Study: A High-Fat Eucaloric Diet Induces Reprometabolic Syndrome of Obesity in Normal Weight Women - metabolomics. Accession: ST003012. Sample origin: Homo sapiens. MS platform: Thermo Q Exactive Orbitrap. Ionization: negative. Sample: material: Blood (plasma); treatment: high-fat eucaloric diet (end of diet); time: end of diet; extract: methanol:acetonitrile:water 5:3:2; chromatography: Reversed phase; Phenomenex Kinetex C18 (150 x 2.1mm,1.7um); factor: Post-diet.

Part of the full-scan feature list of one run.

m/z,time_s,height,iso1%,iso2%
172.993,54,1.8e4,-,-
172.965,54,1.1e4,-,-
157.011,54,1.1e4,-,-
174.946,55,7.6e4,-,-
174.961,55,2.6e4,-,-
214.949,55,1.8e4,-,-
76.011,55,1.1e4,-,-
213.005,56,1.7e4,-,-
129.018,56,1.6e4,-,-
100.998,57,1.1e5,-,-
212.002,57,1.9e5,-,-
186.113,58,1.3e4,-,-
156.004,58,1.2e4,-,-
156.000,58,2.6e4,-,-
196.904,58,2.2e4,-,-
93.027,58,2.0e4,-,-
174.933,58,1.6e4,-,-
192.928,58,1.4e4,-,-
147.040,58,1.2e4,-,-
92.032,58,1.2e4,-,-
88.003,59,8.4e4,-,-
136.990,59,1.4e4,-,-
169.086,59,1.1e4,-,-
106.013,59,2.2e4,-,-
130.956,59,5.9e4,-,-
93.008,59,3.8e4,-,-
99.990,60,1.5e4,-,-
202.051,60,1.3e4,-,-
116.933,60,3.9e4,-,-
174.055,61,4.7e4,-,-
200.953,61,1.6e4,-,-
169.908,61,1.2e4,-,-
163.952,61,1.1e4,-,-
130.065,61,2.2e4,-,-
184.072,61,1.1e4,-,-
116.934,62,1.9e4,-,-
176.883,62,1.4e4,-,-
108.044,62,1.1e4,-,-
138.030,62,5.8e4,-,-
168.041,62,3.0e4,-,-
182.056,62,2.2e4,-,-
112.014,62,2.1e4,-,-
134.888,62,1.8e4,-,-
153.018,62,1.8e4,-,-
180.041,62,1.7e4,-,-
161.011,62,1.6e4,-,-
160.051,62,1.6e4,-,-
191.057,62,1.5e4,-,-
134.899,62,1.4e4,-,-
89.013,62,1.1e4,-,-
186.051,62,1.1e4,-,-
125.071,62,1.1e4,-,-
242.911,62,1.1e4,-,-
172.949,62,1.1e4,-,-
180.965,62,1.0e4,-,-
92.024,62,3.2e5,-,-
142.982,62,4.4e4,-,-
170.056,62,2.6e4,-,-
154.935,62,2.6e4,-,-
114.030,62,2.3e4,-,-
142.025,62,2.1e4,-,-
115.002,62,2.0e4,-,-
159.040,62,1.9e4,-,-
94.040,62,1.6e4,-,-
81.044,62,1.5e4,-,-
189.077,62,1.2e4,-,-
108.027,62,1.2e4,-,-
171.066,62,1.2e4,-,-
76.969,63,1.7e5,-,-
203.001,63,1.5e5,8,-
116.931,63,5.1e4,-,-
80.024,63,3.1e4,-,-
107.035,63,2.7e4,-,-
116.961,63,2.6e4,-,-
137.046,63,2.6e4,-,-
110.043,63,2.6e4,-,-
132.953,63,2.3e4,-,-
133.040,63,2.2e4,-,-
100.925,63,2.1e4,-,-
197.903,63,1.7e4,-,-
84.021,63,1.6e4,-,-
278.930,63,1.6e4,-,-
230.916,63,1.6e4,-,-
173.081,63,1.1e4,-,-
107.043,63,2.9e4,-,-
99.027,63,2.1e4,-,-
146.922,63,1.7e4,-,-
168.989,63,1.6e4,-,-
116.914,63,1.1e4,-,-
172.965,63,1.1e4,-,-
122.974,64,5.0e4,-,-
93.008,64,4.2e4,-,-
128.045,64,2.5e4,-,-
132.019,64,1.2e4,-,-
200.067,64,1.1e4,-,-
97.003,64,3.6e4,-,-
340.796,64,2.7e4,-,-
219.963,64,2.2e4,-,-
121.051,64,1.8e4,-,-
83.000,64,1.4e4,-,-
121.003,64,1.3e4,-,-
83.026,64,1.3e4,-,-
144.056,64,1.1e4,-,-
159.102,64,1.1e4,-,-
342.998,64,1.0e4,-,-
310.903,65,2.1e4,-,-
133.051,65,1.9e4,-,-
117.931,65,1.4e4,-,-
76.003,65,1.2e4,-,-
153.066,65,1.2e4,-,-
145.051,65,2.6e4,-,-
136.014,65,1.8e4,-,-
157.051,65,1.5e4,-,-
136.936,65,1.4e4,-,-
180.077,65,1.2e4,-,-
159.066,65,1.3e4,-,-
123.038,65,1.2e4,-,-
130.013,67,1.8e4,-,-
141.055,67,1.5e4,-,-
126.038,67,1.2e4,-,-
154.918,67,1.1e4,-,-
96.027,67,1.1e4,-,-
173.081,67,1.1e4,-,-
173.957,67,1.6e5,-,-
174.954,67,1.2e5,-,-
115.014,67,4.8e4,-,-
93.008,67,4.6e4,-,-
94.028,67,2.6e4,-,-
66.008,67,2.5e4,-,-
149.936,67,2.3e4,-,-
126.904,67,2.1e4,-,-
193.073,67,2.0e4,-,-
234.921,67,1.9e4,-,-
147.044,67,1.8e4,-,-
109.003,67,1.8e4,-,-
134.899,67,1.5e4,-,-
162.030,67,1.4e4,-,-
144.040,67,1.4e4,-,-
260.060,67,1.3e4,-,-
205.073,67,1.3e4,-,-
177.077,67,1.2e4,-,-
186.051,67,1.1e4,-,-
185.118,67,1.1e4,-,-
185.056,67,1.1e4,-,-
232.925,68,6.9e4,-,-
146.035,68,2.4e4,-,-
149.035,68,1.5e4,-,-
131.035,68,1.4e4,-,-
125.054,68,1.2e4,-,-
138.018,68,1.2e4,-,-
210.931,68,1.1e4,-,-
119.060,68,1.1e4,-,-
142.989,68,1.8e4,-,-
193.926,68,1.7e4,-,-
292.837,68,1.5e4,-,-
257.925,68,1.5e4,-,-
156.943,68,1.4e4,-,-
214.072,68,1.2e4,-,-
207.105,68,1.1e4,-,-
127.075,68,1.1e4,-,-
196.072,68,1.1e4,-,-
147.920,68,1.1e4,-,-
207.942,68,1.1e4,-,-
123.008,68,1.1e4,-,-
154.946,68,2.0e5,-,-
218.963,68,1.9e5,-,-
232.979,68,4.9e4,-,-
158.938,68,3.1e4,-,-
232.059,68,2.8e4,-,-
126.018,68,2.8e4,-,-
337.797,68,2.2e4,-,-
161.913,68,2.2e4,-,-
113.071,68,1.8e4,-,-
147.067,68,1.5e4,-,-
239.078,68,1.2e4,-,-
187.062,68,1.1e4,-,-
207.077,68,1.0e4,-,-
139.014,69,2.4e4,-,-
220.960,69,2.1e4,-,-
167.057,69,1.6e4,-,-
139.943,69,1.5e4,-,-
212.961,71,1.2e4,-,-
201.858,71,1.1e4,-,-
112.026,71,1.0e4,-,-
83.026,72,1.1e4,-,-
99.990,73,1.6e4,-,-
95.979,73,1.6e5,-,-
100.998,73,1.1e5,-,-
141.985,73,6.9e4,-,-
90.008,73,2.6e4,-,-
83.026,73,1.1e4,-,-
118.926,73,2.6e5,-,-
72.992,73,1.5e5,-,-
94.003,73,2.5e4,-,-
190.928,73,1.7e4,-,-
145.032,73,1.6e4,-,-
204.064,73,1.6e4,-,-
183.934,73,1.3e4,-,-
292.892,73,1.2e4,-,-
153.041,73,1.2e4,-,-
